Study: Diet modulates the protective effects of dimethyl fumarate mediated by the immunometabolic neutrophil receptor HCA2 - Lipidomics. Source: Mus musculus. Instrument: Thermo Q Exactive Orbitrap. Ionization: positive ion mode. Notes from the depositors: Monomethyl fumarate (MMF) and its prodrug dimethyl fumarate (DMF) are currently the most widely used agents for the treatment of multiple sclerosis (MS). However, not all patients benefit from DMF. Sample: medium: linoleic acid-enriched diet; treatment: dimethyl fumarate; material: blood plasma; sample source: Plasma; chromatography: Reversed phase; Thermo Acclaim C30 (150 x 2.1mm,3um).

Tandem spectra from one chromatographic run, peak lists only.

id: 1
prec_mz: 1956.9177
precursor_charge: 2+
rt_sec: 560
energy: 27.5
#Ion m/z	Rel. Int.
806.5688	100
623.5024	90
780.5532	88
747.4957	81
597.4875	68
721.4806	59
807.5728	38
781.5588	32
624.5073	25
748.5043	22
598.4916	20
575.5028	15
722.4898	14
601.5183	12
621.4888	9
1564.1272	7
647.5047	7
1565.1293	6
745.4828	5
780.6920	5
808.5721	5
805.5559	5
602.5201	5
782.5582	5
465.2430	4
804.5518	4
625.5147	4
1590.1432	4
830.5624	4
599.4960	4
524.3104	4
798.6104	4
723.4899	3
622.4898	3
1607.9492	3
1538.1466	3

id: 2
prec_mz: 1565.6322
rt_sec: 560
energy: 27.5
#Ion m/z	Rel. Int.
184.0738	100
146.9822	54
623.5024	35
597.4871	35
624.5062	28
598.4907	23
747.4963	18
780.5533	15
721.4805	15
806.5704	14
748.4999	14
722.4807	14
781.5572	13
807.5728	12
575.5040	10
198.0893	8
601.5198	7
576.5095	7
602.5228	6
465.2370	5
782.5760	3
808.5872	3
599.4965	3
124.9997	3
625.5142	2
502.3340	2
784.5928	2

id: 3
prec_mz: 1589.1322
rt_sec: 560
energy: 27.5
#Ion m/z	Rel. Int.
146.9822	100
623.5018	76
184.0741	61
647.5033	45
597.4879	43
621.4890	36
780.5615	33
747.4985	32
622.4927	31
721.4844	28
806.5764	28
624.5082	23
598.4894	22
507.6429	18
807.5764	18
648.5023	17
601.5256	17
830.5739	16
198.0889	15
745.4844	15
781.5502	14
771.4949	12
602.5345	12
804.5535	11
722.4827	11
540.2555	10
575.5181	10
178.0305	7
170.9635	6
165.5928	6
153.9855	6
134.9955	6
109.5325	4

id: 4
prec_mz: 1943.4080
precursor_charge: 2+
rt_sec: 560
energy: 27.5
#Ion m/z	Rel. Int.
780.5540	100
721.4812	63
597.4881	61
806.5699	57
623.5034	44
747.4951	35
781.5552	24
575.5078	15
722.4878	13
598.4897	12
748.5022	11
807.5771	9
624.5072	9
601.5248	8
621.4891	8
721.6005	7
772.5926	6
1565.1392	6
782.5650	6
1538.0724	5
1564.1221	5
1625.7166	4
372.2144	4
297.3696	3

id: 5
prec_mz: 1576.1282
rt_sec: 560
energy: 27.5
#Ion m/z	Rel. Int.
184.0739	100
146.9823	34
623.4998	32
597.4847	23
780.5554	16
806.5701	14
185.0765	12
721.4789	12
621.4920	10
747.4911	10
601.5220	8
198.0885	7
599.5063	6
503.3464	6
575.5064	5
354.7377	5
338.9830	4
381.5789	4
307.2259	4
212.1217	4
205.3120	4
149.9174	3
116.3492	3
123.4703	2

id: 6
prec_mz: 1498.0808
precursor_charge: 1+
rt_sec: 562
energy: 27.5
#Ion m/z	Rel. Int.
184.0738	100
185.0776	5
125.0002	3
759.5817	2

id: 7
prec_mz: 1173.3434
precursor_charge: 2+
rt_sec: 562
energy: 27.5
#Ion m/z	Rel. Int.
597.4861	100
780.5544	70
721.4812	63
781.5570	54
598.4898	49
623.5035	46
722.4836	43
624.5034	37
806.5668	34
747.4974	31
807.5699	29
575.5084	28
748.5018	20
576.5086	11
601.5222	10
198.0897	9
602.5295	9
599.4979	9
782.5571	8
465.2429	7
625.5096	7
723.4885	6
808.5787	6
2307.0728	6
711.7503	6
1822.0105	5
1248.9893	5
657.6788	5
448.0157	4
394.3584	4
184.0735	4
431.1046	4
237.7455	4
170.6498	3

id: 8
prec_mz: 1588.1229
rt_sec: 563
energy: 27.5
#Ion m/z	Rel. Int.
146.9822	100
621.4869	65
623.5034	56
184.0737	55
647.5006	46
597.4850	46
747.4948	42
806.5752	27
721.4845	25
745.4822	23
771.4955	22
601.5134	18
780.5547	15
804.5572	14
575.5062	14
198.0890	13
598.4895	12
510.1387	10
768.8912	10
624.4968	9
333.9258	8
311.8134	7
309.0015	7
219.2511	7
250.0095	7
226.5667	7
117.5665	6
120.8790	5

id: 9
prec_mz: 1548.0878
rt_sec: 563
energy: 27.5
#Ion m/z	Rel. Int.
184.0738	100
146.9821	14
597.4941	8
782.5721	8
598.4969	7
623.4954	6
575.5063	6
624.5101	5
1364.4442	4
722.4796	4
185.0770	4
507.6342	4
781.5647	4
507.7128	3
125.0000	3
284.8551	3
198.0905	3
145.3382	2

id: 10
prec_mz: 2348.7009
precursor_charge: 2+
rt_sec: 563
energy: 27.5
#Ion m/z	Rel. Int.
806.5701	100
780.5549	81
623.5022	74
747.4926	47
597.4875	45
721.4819	43
807.5714	31
624.5086	31
781.5608	25
722.4854	22
748.4998	21
598.4965	16
601.5213	12
804.5570	11
1352.8436	11
954.5285	11
756.0146	10
647.5110	9
823.6972	9
575.5026	9
641.0735	8

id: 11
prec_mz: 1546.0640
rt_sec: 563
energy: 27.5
#Ion m/z	Rel. Int.
184.0739	100
185.0774	19
597.4873	14
146.9823	10
721.4818	9
780.5536	8
186.0779	7
623.5052	5
575.5059	5
747.4963	3
806.5709	2
124.9996	2

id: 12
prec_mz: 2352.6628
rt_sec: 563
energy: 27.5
#Ion m/z	Rel. Int.
184.0738	100
623.5007	58
597.4883	38
806.5690	38
780.5546	33
624.5085	26
721.4852	25
747.4978	24
807.5711	23
601.5211	20
575.5060	18
781.5592	16
598.4882	14
748.5073	13
507.5440	12
1602.1116	11
507.6126	11
887.3768	10
1601.6969	10
1313.8949	9
1317.1486	9
704.6828	8
198.0885	8
251.5208	6
317.7941	6

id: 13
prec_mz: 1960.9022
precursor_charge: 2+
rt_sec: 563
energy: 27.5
#Ion m/z	Rel. Int.
623.5040	100
806.5711	98
780.5534	88
721.4807	63
747.4970	62
597.4870	61
807.5790	54
624.5027	45
748.5070	30
781.5632	30
784.5954	29
808.5836	22
598.4930	21
722.4912	21
2151.6267	15
782.5690	13
1348.1271	13
575.5057	12
595.4673	12
985.9648	12
746.4966	12
997.4298	12
342.5942	11
624.4219	10
287.2955	10
372.6237	10
300.2296	10
351.1926	9

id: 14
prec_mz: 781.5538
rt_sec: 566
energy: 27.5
#Ion m/z	Rel. Int.
146.9822	100
184.0738	56
598.4907	47
86.0967	32
576.5086	20
722.4852	8
597.4890	8
91.9487	5
781.5490	5
147.9856	4
87.1002	4
95.0859	3
81.0701	3
91.9550	3
466.2428	3
109.1016	2
71.0857	2

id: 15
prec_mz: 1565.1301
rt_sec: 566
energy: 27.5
#Ion m/z	Rel. Int.
184.0738	100
146.9821	89
597.4874	69
623.5020	64
624.5064	39
747.4961	38
721.4772	33
598.4915	31
780.5511	29
781.5602	21
748.5052	21
807.5721	20
722.4820	20
806.5637	19
575.5048	17
601.5197	13
198.0892	12
576.5099	10
602.5247	8
465.2382	8
185.0772	6
599.4906	5
124.9996	4
597.3941	4
1491.5614	4
643.0334	3
542.3060	3
305.4448	3
309.3249	3
175.7149	2
228.4850	2
142.0190	2
186.0788	2
129.4416	2

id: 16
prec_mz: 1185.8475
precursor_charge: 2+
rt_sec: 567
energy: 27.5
#Ion m/z	Rel. Int.
623.5015	100
597.4899	73
747.4933	70
806.5646	63
780.5554	62
721.4807	50
624.5075	32
781.5569	29
598.4914	27
722.4871	24
601.5215	24
575.4991	19
748.5063	19
184.0735	18
576.5108	13
647.5022	12
953.8026	12
432.5511	11
1125.7555	11
748.0753	11
355.7300	11
444.2442	10
494.0168	10
286.5318	9
194.8595	7
163.3243	7

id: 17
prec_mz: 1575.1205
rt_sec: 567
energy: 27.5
#Ion m/z	Rel. Int.
184.0738	100
146.9823	19
597.4907	7
592.5357	7
647.5075	7
775.6004	7
806.5728	6
623.5041	6
747.5054	6
648.5093	5
185.0774	5
780.5598	4
721.4719	4
198.0900	4
624.5087	4
598.4932	3
1037.1609	3
771.5049	3
598.2648	3
288.0935	3
302.8920	2
303.1095	2

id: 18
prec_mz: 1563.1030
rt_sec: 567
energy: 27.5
#Ion m/z	Rel. Int.
184.0739	100
146.9821	9
185.0773	9
597.4868	6
623.4982	4
592.5325	3
124.9999	3
198.0892	3
598.4932	2
621.4902	2
721.4879	2
780.5624	2

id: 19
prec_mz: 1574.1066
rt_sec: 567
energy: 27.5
#Ion m/z	Rel. Int.
184.0738	100
146.9819	16
647.5032	11
623.5013	10
592.5346	5
806.5736	5
597.4878	5
624.5048	4
124.9995	4
593.5356	4
575.5031	4
1493.6653	4
721.4806	4
747.4933	4
780.5492	3
807.5726	3
540.1877	3
399.1269	3
757.0807	2
198.0890	2
184.0982	2

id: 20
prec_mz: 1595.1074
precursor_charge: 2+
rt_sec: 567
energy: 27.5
#Ion m/z	Rel. Int.
809.5901	100
785.5969	91
597.4871	74
758.5789	72
810.5974	64
775.6079	63
780.5596	53
592.5325	52
2489.8203	49
623.5053	43
2321.1257	41
806.5679	40
1244.1107	39
716.5276	39
721.4749	38
808.5737	38
776.6002	35
624.5082	34
573.8032	32
612.6879	30
226.7842	26
265.6998	25
223.6670	24

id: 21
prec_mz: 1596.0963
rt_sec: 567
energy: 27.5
#Ion m/z	Rel. Int.
184.0739	100
185.0776	11
146.9823	10
647.5049	8
597.4822	4
592.5303	4
623.5031	4
775.5948	4
771.4977	4
806.5657	3
469.4342	3
1569.3965	3
780.5521	3
186.0784	3
624.5013	2
125.0000	2
519.2977	2
485.5772	2
398.7971	2
273.9238	2
400.9167	2
467.7398	2

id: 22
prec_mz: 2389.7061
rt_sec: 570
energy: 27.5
#Ion m/z	Rel. Int.
184.0740	100
647.5066	25
806.5614	13
775.5864	11
623.5048	11
524.0363	9
198.0901	8
235.6041	7
266.1730	6

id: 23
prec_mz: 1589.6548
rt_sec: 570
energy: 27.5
#Ion m/z	Rel. Int.
184.0738	100
146.9822	15
623.5015	14
647.5015	13
648.5027	12
185.0777	8
747.4986	7
597.4894	6
198.0891	5
806.5740	5
771.4996	5
780.5570	4
772.5062	4
598.4905	4
830.5720	3
721.4811	3
601.5258	3
722.4805	3
625.5263	3
624.5108	3
124.9998	2
1061.7852	2
1034.4995	2
575.5179	2

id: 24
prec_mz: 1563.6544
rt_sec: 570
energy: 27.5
#Ion m/z	Rel. Int.
184.0739	100
185.0773	11
125.0002	3
186.0782	2

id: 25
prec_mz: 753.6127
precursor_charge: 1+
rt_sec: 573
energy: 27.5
#Ion m/z	Rel. Int.
184.0739	100
86.0967	4

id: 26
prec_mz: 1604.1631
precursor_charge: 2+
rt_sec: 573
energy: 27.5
#Ion m/z	Rel. Int.
575.5053	100
576.5078	74
808.5829	21
796.5900	15
784.5880	13
835.0233	8
647.4958	8
521.1221	7
586.9055	7
495.1434	7
538.3738	7
257.3867	6
271.7233	6
300.1628	6
295.1407	6
305.1334	6
241.2403	5

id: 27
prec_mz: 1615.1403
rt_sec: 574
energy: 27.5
#Ion m/z	Rel. Int.
184.0739	100
647.5035	17
623.5038	15
146.9816	9
648.5090	9
624.5066	9
772.5024	7
771.4957	6
748.5062	5
806.5589	5
125.0001	5
747.4975	5
1100.2246	4
698.7525	4
198.0896	3
364.3424	3
501.6555	3
269.5500	3
334.2265	3
144.4072	2
145.4855	2

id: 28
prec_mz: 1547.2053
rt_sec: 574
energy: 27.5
#Ion m/z	Rel. Int.
184.0739	100
185.0777	15
186.0779	6
961.7195	3
1027.0831	3
669.3834	3
331.2737	3
440.3423	3
124.9998	2
153.2652	2
185.0905	2
171.1987	2

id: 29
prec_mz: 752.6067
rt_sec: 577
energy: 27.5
#Ion m/z	Rel. Int.
184.0739	100
86.0966	3
91.9513	2

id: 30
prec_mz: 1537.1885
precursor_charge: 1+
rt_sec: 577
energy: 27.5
#Ion m/z	Rel. Int.
184.0739	100
125.0002	3
784.5885	2
